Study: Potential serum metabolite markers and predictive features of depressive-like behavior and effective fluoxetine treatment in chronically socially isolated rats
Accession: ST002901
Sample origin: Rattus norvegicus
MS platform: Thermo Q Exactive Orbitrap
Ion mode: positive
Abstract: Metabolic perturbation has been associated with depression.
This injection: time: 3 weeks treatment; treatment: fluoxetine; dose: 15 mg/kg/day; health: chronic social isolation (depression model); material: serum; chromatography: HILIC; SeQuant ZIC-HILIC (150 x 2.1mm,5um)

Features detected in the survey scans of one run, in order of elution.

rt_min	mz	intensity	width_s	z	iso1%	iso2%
2.15	219.1735	2.4e5	16	-	-	-
2.15	130.0774	1.9e5	26	-	-	-
2.15	178.0415	1.8e5	33	-	-	-
2.15	142.0230	1.7e5	33	-	-	-
2.15	167.0386	1.2e5	29	-	-	-
2.15	144.0566	1.1e5	26	-	-	-
2.15	83.0507	1.1e5	33	-	-	-
2.15	83.0683	1.1e5	55	-	-	-
2.15	223.0750	9.7e4	26	-	-	-
2.15	98.9994	8.9e4	26	-	-	-
2.15	132.0554	8.3e4	66	-	-	-
2.15	542.8231	7.2e4	39	-	-	-
2.15	127.0534	6.6e4	26	-	-	-
2.15	101.0374	6.1e4	29	-	-	-
2.15	542.8427	5.4e4	26	-	-	-
2.15	82.0525	4.5e4	26	-	-	-
2.20	170.0961	8.4e4	63	-	-	-
2.26	226.1433	2.1e5	10	-	-	-
2.26	276.1220	1.7e5	10	-	-	-
2.26	101.0707	1.3e5	62	-	-	-
2.26	205.0411	6.5e4	10	-	-	-
2.26	256.2993	5.3e4	33	-	-	-
2.26	128.0704	4.9e4	27	-	-	-
2.26	67.0291	3.3e4	33	-	-	-
2.31	564.3576	1.5e6	13	1	25	-
2.31	60.0446	5.5e5	30	-	-	-
2.31	74.0963	4.6e5	43	-	-	-
2.31	130.1588	3.3e5	40	-	-	-
2.31	141.1020	2.3e5	13	-	-	-
2.31	366.3355	1.1e5	63	-	-	-
2.31	182.9848	9.8e4	66	-	-	-
2.31	368.4241	6.8e4	37	-	-	-
2.31	343.3393	6.7e4	17	-	-	-
2.31	390.3355	6.2e4	69	-	-	-
2.31	124.0391	5.7e4	40	-	-	-
2.31	105.1101	4.6e4	17	-	-	-
2.31	285.3338	3.3e4	23	-	-	-
2.31	114.0548	3.1e4	17	-	-	-
2.37	88.0391	5.6e5	113	-	-	-
2.37	83.0579	4.5e5	20	-	-	-
2.37	239.1482	3.5e5	13	-	-	-
2.37	134.0809	3.2e5	10	-	-	-
2.37	256.1748	2.6e5	17	-	-	-
2.37	160.0966	2.5e5	13	-	-	-
2.37	170.0808	2.4e5	23	-	-	-
2.37	559.3339	1.8e5	17	1	41	-
2.37	244.1174	1.2e5	33	-	-	-
2.37	145.0967	1.2e5	33	-	-	-
2.37	209.0916	8.7e4	23	-	-	-
2.37	220.0881	7.1e4	13	-	-	-
2.37	194.1173	6.4e4	33	-	-	-
2.37	220.1176	5.7e4	13	-	-	-
2.37	254.0830	5.5e4	17	-	-	-
2.37	141.1132	5.4e4	33	-	-	-
2.37	111.0550	4.9e4	30	-	-	-
2.37	168.1227	3.1e4	30	-	-	-
2.37	322.1308	2.9e4	20	-	-	-
2.37	178.1223	1.7e4	17	-	-	-
2.42	231.1334	4.9e5	13	-	-	-
2.42	195.0761	3.7e5	10	-	-	-
2.42	198.0758	2.8e5	24	1	12	-
2.42	386.1354	2.3e5	30	1	21	31
2.42	282.1189	1.6e5	10	-	-	-
2.42	125.0707	1.4e5	13	-	-	-
2.42	269.1487	1.0e5	10	-	-	-
2.42	82.0415	5.0e4	96	-	-	-
2.42	255.0911	4.3e4	17	-	-	-
2.42	138.0911	3.9e4	30	-	-	-
2.42	876.5558	3.3e4	33	-	-	-
2.42	63.5224	3.2e4	17	-	-	-
2.42	133.0632	2.5e4	30	-	-	-
2.42	129.1020	2.3e4	27	-	-	-
2.42	420.2214	1.9e4	20	-	-	-
2.48	144.9819	1.4e6	17	-	-	-
2.48	110.0599	8.8e5	13	-	-	-
2.48	217.1179	7.5e5	13	-	-	-
2.48	261.1438	7.1e5	13	-	-	-
2.48	167.0733	3.6e5	13	-	-	-
2.48	440.1936	1.2e5	13	-	-	-
2.48	157.0969	1.2e5	13	-	-	-
2.48	484.2199	9.9e4	13	-	-	-
2.48	112.0755	6.8e4	20	-	-	-
2.48	166.0859	6.5e4	30	-	-	-
2.48	199.1074	6.3e4	13	-	-	-
2.48	180.0686	5.9e4	10	-	-	-
2.48	108.0806	5.4e4	23	-	-	-
2.48	171.1376	4.5e4	33	-	-	-
2.48	172.0964	4.1e4	17	-	-	-
2.48	189.1231	4.1e4	17	-	-	-
2.48	151.0962	4.0e4	27	-	-	-
2.48	214.1070	4.0e4	17	-	-	-
2.48	200.0915	3.8e4	13	-	-	-
2.48	369.3515	3.2e4	27	-	-	-
2.48	294.2268	3.0e4	27	-	-	-
2.48	165.1019	2.1e4	20	-	-	-
2.48	599.5020	2.0e4	23	-	-	-
2.53	281.1487	5.0e5	17	1	16	-
2.53	264.1434	1.1e5	23	-	-	-
2.53	202.1070	9.3e4	13	-	-	-
2.53	96.0442	8.6e4	20	-	-	-
2.53	236.0581	4.6e4	10	-	-	-
2.53	126.0547	3.5e4	13	-	-	-
2.53	148.1118	2.7e4	17	-	-	-
2.53	199.1802	2.4e4	27	-	-	-
2.53	93.0446	2.1e4	20	-	-	-
2.59	608.3837	1.1e6	17	1	29	6
2.59	140.0703	2.1e5	14	-	-	-
2.59	307.0738	2.0e5	14	-	-	-
2.59	340.1568	1.8e5	14	-	-	-
2.59	168.0764	1.7e5	14	-	-	-
2.59	161.0917	1.5e5	10	-	-	-
2.59	154.0607	1.3e5	14	-	-	-
2.59	112.0503	1.1e5	17	-	-	-
2.59	267.0968	8.1e4	14	-	-	-
2.59	183.0762	7.5e4	10	-	-	-
2.59	242.0751	7.0e4	23	-	-	-
2.59	126.0660	6.8e4	23	-	-	-
2.59	245.1125	5.6e4	10	-	-	-
2.59	250.1278	5.5e4	14	-	-	-
2.59	304.1567	4.6e4	14	-	-	-
2.59	234.0791	4.3e4	23	-	-	-
2.59	243.1333	2.4e4	20	-	-	-
2.59	86.0233	2.3e4	20	-	-	-
2.59	328.3205	2.0e4	24	-	-	-
2.65	206.1019	1.8e5	17	-	-	-
2.65	113.0343	1.5e5	14	-	-	-
2.65	626.4615	1.4e5	14	-	-	-
2.65	212.1487	1.2e5	17	-	-	-
2.65	120.0806	9.4e4	20	-	-	-
2.65	429.3717	7.2e4	30	-	-	-
2.65	237.1050	4.5e4	14	-	-	-
2.65	284.2213	4.3e4	17	-	-	-
2.65	100.0391	3.6e4	37	-	-	-
2.65	188.0914	3.6e4	17	-	-	-
2.65	133.0758	3.2e4	20	-	-	-
2.65	85.0395	2.6e4	14	-	-	-
2.65	301.1174	2.5e4	17	-	-	-
2.65	420.3312	2.3e4	17	-	-	-
2.70	598.4299	4.8e5	17	1	33	-
2.70	373.1337	3.4e5	13	-	-	-
2.70	108.0476	3.4e5	10	-	-	-
2.70	172.0399	2.1e5	13	-	-	-
2.70	405.3714	1.6e5	13	-	-	-
2.70	210.1484	1.5e5	17	-	-	-
2.70	652.4766	1.3e5	10	-	-	-
2.70	375.1303	1.2e5	10	-	-	-
2.70	601.2643	1.1e5	10	-	-	-
2.70	292.1051	7.0e4	14	-	-	-
2.70	97.0394	4.5e4	20	-	-	-
2.70	222.1133	4.4e4	27	-	-	-
2.70	255.1118	4.0e4	14	-	-	-
2.70	151.0559	3.4e4	14	-	-	-
2.70	151.0863	2.6e4	14	-	-	-
2.76	129.0656	8.9e5	16	-	-	-
2.76	402.1302	6.9e5	13	-	-	-
2.76	127.0387	3.3e5	13	-	-	-
2.76	144.0652	2.4e5	20	-	-	-
2.76	147.0550	1.9e5	13	-	-	-
2.76	104.0704	1.7e5	10	-	-	-
2.76	152.0702	1.6e5	13	-	-	-
2.76	142.0860	5.4e4	13	-	-	-
2.76	143.0813	5.0e4	13	-	-	-
2.76	246.0976	4.2e4	13	-	-	-
2.76	123.0803	3.3e4	30	-	-	-
2.76	124.0998	3.1e4	27	-	-	-
2.81	104.1068	1.2e6	13	-	-	-
2.81	400.1145	9.9e5	13	-	-	-
2.81	118.0860	6.4e5	36	-	-	-
2.81	64.0158	5.6e5	20	-	-	-
2.81	126.0178	4.8e5	13	-	-	-
2.81	105.0421	4.3e5	29	-	-	-
2.81	208.0965	4.0e5	13	-	-	-
2.81	513.2981	3.7e5	13	-	-	-
2.81	402.1114	2.8e5	10	-	-	-
2.81	308.2209	2.3e5	13	-	-	-
2.81	204.0863	1.6e5	23	-	-	-
2.81	170.1171	1.6e5	13	-	-	-
2.81	148.0394	1.5e5	13	-	-	-
2.81	118.1224	1.3e5	10	-	-	-
2.81	83.0643	1.3e5	17	-	-	-
2.81	154.0858	1.1e5	10	-	-	-
2.81	168.0651	1.1e5	17	-	-	-
2.81	150.0540	1.1e5	20	-	-	-
2.87	652.4096	7.9e5	13	-	-	-
2.92	217.1176	9.6e5	13	-	-	-
2.92	749.2037	9.3e5	13	-	-	-
2.92	130.0496	7.0e5	16	-	-	-
2.92	129.0693	5.9e5	10	-	-	-
2.98	454.2093	1.4e6	13	-	-	-
2.98	238.1225	7.2e5	29	-	-	-
2.98	116.0526	6.2e5	13	-	-	-
2.98	456.2060	4.5e5	13	-	-	-
2.98	145.0316	4.0e5	13	-	-	-
2.98	84.0806	3.4e5	124	-	-	-
2.98	171.0761	1.7e5	16	-	-	-
3.03	317.0612	1.4e6	13	-	-	-
3.03	115.0532	1.2e6	16	-	-	-
3.08	140.0259	1.3e6	23	-	-	-
3.08	475.1903	1.2e6	23	1	46	71
3.08	238.0685	7.9e5	26	-	-	-
3.08	238.1988	5.6e5	29	-	-	-
3.08	143.0069	5.5e5	23	-	-	-
3.08	142.0229	3.9e5	23	-	-	-
3.08	141.0694	3.0e5	26	-	-	-
3.08	130.0649	2.5e5	26	-	-	-
3.08	138.0092	2.5e5	23	-	-	-
3.08	125.0095	2.1e5	29	-	-	-
3.08	192.0569	2.0e5	23	-	-	-
3.08	89.0378	1.4e5	13	-	-	-
3.14	168.0805	9.8e5	19	-	-	-
3.14	240.0758	8.7e5	19	-	-	-
3.14	143.0853	7.8e5	19	-	-	-
3.14	251.1213	6.7e5	13	-	-	-
3.14	130.0774	6.3e5	23	-	-	-
3.14	144.0930	6.2e5	19	-	-	-
3.14	118.0649	5.6e5	19	-	-	-
3.14	237.0912	4.6e5	19	-	-	-
3.14	114.0102	4.1e5	23	-	-	-
3.14	172.0879	3.7e5	19	-	-	-
3.14	101.0373	3.7e5	26	-	-	-
3.14	127.0534	3.5e5	19	-	-	-
3.14	167.0392	2.9e5	26	-	-	-
3.14	60.2738	2.8e5	19	-	-	-
3.14	142.0775	2.6e5	26	-	-	-
3.14	157.0882	2.2e5	23	-	-	-
3.14	240.0556	2.2e5	23	-	-	-
3.14	102.0452	1.9e5	23	-	-	-
3.14	144.0888	1.9e5	19	-	-	-
3.19	332.3300	1.3e6	13	-	-	-
3.19	116.0611	1.2e6	23	-	-	-
3.19	141.0099	1.2e6	23	-	-	-
3.19	153.0695	1.2e6	26	-	-	-
3.19	154.0774	1.0e6	19	1	20	-
3.19	166.0490	7.1e5	32	-	-	-
3.19	248.0830	6.3e5	23	-	-	-
3.19	138.9942	5.7e5	23	-	-	-
3.19	240.0725	5.6e5	16	-	-	-
3.19	177.0462	5.5e5	19	-	-	-
3.19	137.0141	5.5e5	16	-	-	-
3.19	144.0564	4.0e5	13	-	-	-
3.19	182.0365	3.6e5	23	-	-	-
3.19	140.9913	3.6e5	26	-	-	-
3.19	149.0146	2.9e5	26	-	-	-
3.19	67.0536	2.7e5	26	-	-	-
3.19	171.0801	2.3e5	26	-	-	-
3.19	77.0375	2.1e5	19	-	-	-
3.30	696.4342	4.3e5	19	-	-	-
3.35	104.1068	1.1e6	26	-	-	-
3.35	102.0642	1.0e6	19	-	-	-
3.35	84.0572	7.8e5	124	-	-	-
3.35	60.0445	6.4e5	42	-	-	-
3.35	137.0456	4.9e5	13	-	-	-
3.35	108.0680	4.1e5	165	-	-	-
3.35	342.3356	3.0e5	35	-	-	-
3.35	67.0417	2.9e5	55	-	-	-
3.35	102.0912	2.1e5	22	-	-	-
3.35	370.3666	1.9e5	29	-	-	-
3.35	88.1119	9.0e4	32	-	-	-
3.41	148.0754	6.9e5	13	-	-	-
3.41	184.0601	4.9e5	16	-	-	-
3.41	368.4242	4.5e5	16	-	-	-
3.41	83.0578	4.1e5	10	-	-	-
3.41	227.1021	2.8e5	29	-	-	-
3.41	152.0703	2.1e5	13	-	-	-
3.41	335.0211	1.5e5	16	-	-	-
3.41	116.1068	6.2e4	23	-	-	-
3.46	640.4405	8.8e5	16	1	44	-
3.46	61.0422	8.8e5	13	-	-	-
3.46	280.0475	7.2e5	16	-	-	-
3.46	61.0271	5.7e5	10	-	-	-
3.46	170.1171	4.1e5	16	-	-	-
3.46	86.0962	3.9e5	32	-	-	-
3.46	414.1301	3.8e5	52	-	-	-
3.46	120.0654	3.3e5	19	-	-	-
3.46	250.4584	3.1e5	13	-	-	-
3.46	208.0966	2.5e5	13	-	-	-
3.46	297.0743	1.9e5	13	-	-	-
3.46	228.1955	1.8e5	19	-	-	-
3.46	79.0501	1.2e5	16	-	-	-
3.46	281.1060	1.1e5	13	-	-	-
3.46	153.0656	1.1e5	26	-	-	-
3.46	110.0198	1.0e5	29	-	-	-
3.46	416.1267	1.0e5	23	-	-	-
3.46	194.1174	7.2e4	26	-	-	-
3.46	102.0539	6.5e4	19	-	-	-
3.51	103.0630	9.3e5	16	-	-	-
3.51	284.3305	6.5e5	13	-	-	-
3.51	219.1738	4.2e5	16	-	-	-
3.51	104.0702	2.5e5	16	-	-	-
3.51	488.0628	1.5e5	16	-	-	-
3.57	61.0446	7.8e5	23	-	-	-
3.57	61.0427	6.2e5	19	-	-	-
3.57	209.0633	1.9e5	13	-	-	-
3.57	125.0104	1.2e5	19	-	-	-
3.57	612.4085	8.8e4	16	-	-	-
3.62	390.3353	1.5e5	26	-	-	-
3.67	253.0479	8.7e5	23	-	-	-
3.67	294.0632	8.4e5	16	-	-	-
3.67	139.0500	7.4e5	16	-	-	-
3.67	121.0282	7.0e5	16	-	-	-
3.67	363.2090	4.0e5	13	-	-	-
3.67	196.0600	3.5e5	13	-	-	-
3.67	305.1674	3.0e5	10	-	-	-
3.67	366.3357	3.0e5	10	-	-	-
3.67	471.0358	8.4e4	16	-	-	-
3.73	151.0611	5.1e5	16	-	-	-
3.73	244.1904	2.8e5	16	-	-	-
3.73	740.4618	2.5e5	13	-	-	-
3.73	171.1488	1.5e5	26	-	-	-
3.73	88.0755	1.4e5	32	-	-	-
3.73	123.0852	1.3e5	29	-	-	-
3.73	195.1224	7.7e4	26	-	-	-
3.78	84.0573	6.7e5	112	-	-	-
3.78	256.2993	4.7e5	10	-	-	-
3.84	221.1313	7.8e5	20	-	-	-
3.84	148.0423	6.3e5	16	-	-	-
3.84	83.0580	5.5e5	33	-	-	-
3.84	122.0962	2.9e5	23	-	-	-
3.89	221.0735	1.1e6	16	-	-	-
3.89	221.1377	9.8e5	16	-	-	-
3.89	221.0867	9.4e5	16	-	-	-
3.89	77.0374	7.5e5	16	-	-	-
3.89	191.0630	4.5e5	23	-	-	-
3.89	121.0881	3.1e5	13	-	-	-
3.95	120.0806	1.1e6	20	-	-	-
3.95	71.9895	9.2e5	13	-	-	-
3.95	105.0690	8.7e5	16	-	-	-
3.95	220.1030	6.9e5	13	-	-	-
3.95	103.0532	6.7e5	20	-	-	-
3.95	224.1034	6.6e5	13	-	-	-
3.95	154.0608	5.2e5	13	-	-	-
3.95	529.2285	5.0e5	10	-	-	-
3.95	257.1126	4.0e5	16	-	-	-
3.95	636.2684	3.7e5	13	-	-	-
3.95	225.1058	3.4e5	13	-	-	-
3.95	130.0649	2.5e5	36	-	-	-
4.00	115.0499	8.4e5	13	-	-	-
4.00	90.0548	6.8e5	16	-	-	-
4.00	112.0504	6.4e5	19	-	-	-
4.05	118.0650	4.6e5	26	-	-	-
4.05	91.9499	2.3e5	23	-	-	-
4.11	60.0230	1.5e6	16	-	-	-
4.11	239.0894	1.4e6	13	-	-	-
4.11	115.0534	1.3e6	13	-	-	-
4.11	140.0260	1.2e6	13	-	-	-
4.11	129.0696	1.2e6	13	-	-	-
4.11	219.0943	1.1e6	10	-	-	-
4.11	167.0070	9.6e5	13	-	-	-
4.11	153.0695	9.3e5	13	-	-	-
4.11	141.0099	9.3e5	13	-	-	-
4.11	310.1403	9.0e5	10	-	-	-
4.11	154.0775	8.7e5	13	-	-	-
4.11	116.0612	8.6e5	13	-	-	-
4.11	168.0806	8.2e5	13	-	-	-
4.11	143.0853	5.6e5	10	-	-	-
4.11	144.0932	5.5e5	16	-	-	-
4.11	130.0775	5.3e5	10	-	-	-
4.11	142.0230	4.9e5	10	-	-	-
4.11	143.0072	4.7e5	10	-	-	-
4.11	177.0463	4.5e5	13	-	-	-
4.11	138.9944	4.4e5	10	-	-	-
4.11	237.0911	3.7e5	10	-	-	-
4.11	149.0147	3.4e5	10	-	-	-
4.11	137.0143	3.4e5	10	-	-	-
4.11	172.0880	3.3e5	16	-	-	-
4.11	114.0103	2.8e5	10	-	-	-
4.11	127.0534	2.1e5	13	-	-	-
4.11	60.2738	2.0e5	10	-	-	-
4.11	101.0373	1.7e5	13	-	-	-
4.16	238.0757	1.1e6	16	-	-	-
4.16	374.3617	5.8e5	13	-	-	-
4.16	248.0841	5.3e5	13	-	-	-
4.16	130.0731	2.7e5	16	-	-	-
4.16	240.0562	2.4e5	13	-	-	-
4.16	157.0884	2.0e5	16	-	-	-
4.16	91.0533	1.5e5	16	-	-	-
4.21	330.3358	1.4e6	13	-	-	-
4.21	402.3566	3.5e5	10	-	-	-
4.27	60.0446	5.9e5	36	-	-	-
4.27	67.0417	2.6e5	17	-	-	-
4.27	230.1749	2.1e5	13	-	-	-
4.27	101.0708	1.4e5	72	-	-	-
4.32	500.3029	1.1e6	20	1	27	-
4.32	464.2818	8.3e5	23	1	33	-
4.32	146.9801	7.5e5	242	-	-	-
4.32	390.3567	6.2e5	13	1	30	-
4.32	88.0392	5.0e5	19	-	-	-
4.32	531.3089	4.7e5	17	1	29	-
4.32	401.2610	4.4e5	17	-	-	-
4.32	482.2925	4.2e5	29	1	22	-
4.32	205.1333	2.8e5	17	-	-	-
4.32	522.2847	2.1e5	17	1	35	-
4.32	197.0739	2.0e5	13	-	-	-
4.32	244.2267	1.0e5	23	-	-	-
4.32	490.1916	9.1e4	13	-	-	-
4.32	170.0961	7.7e4	40	-	-	-
4.32	62.0368	6.6e4	43	-	-	-
4.32	496.2714	5.4e4	13	-	-	-
4.32	141.1020	5.2e4	13	-	-	-
4.32	239.1481	4.9e4	17	-	-	-
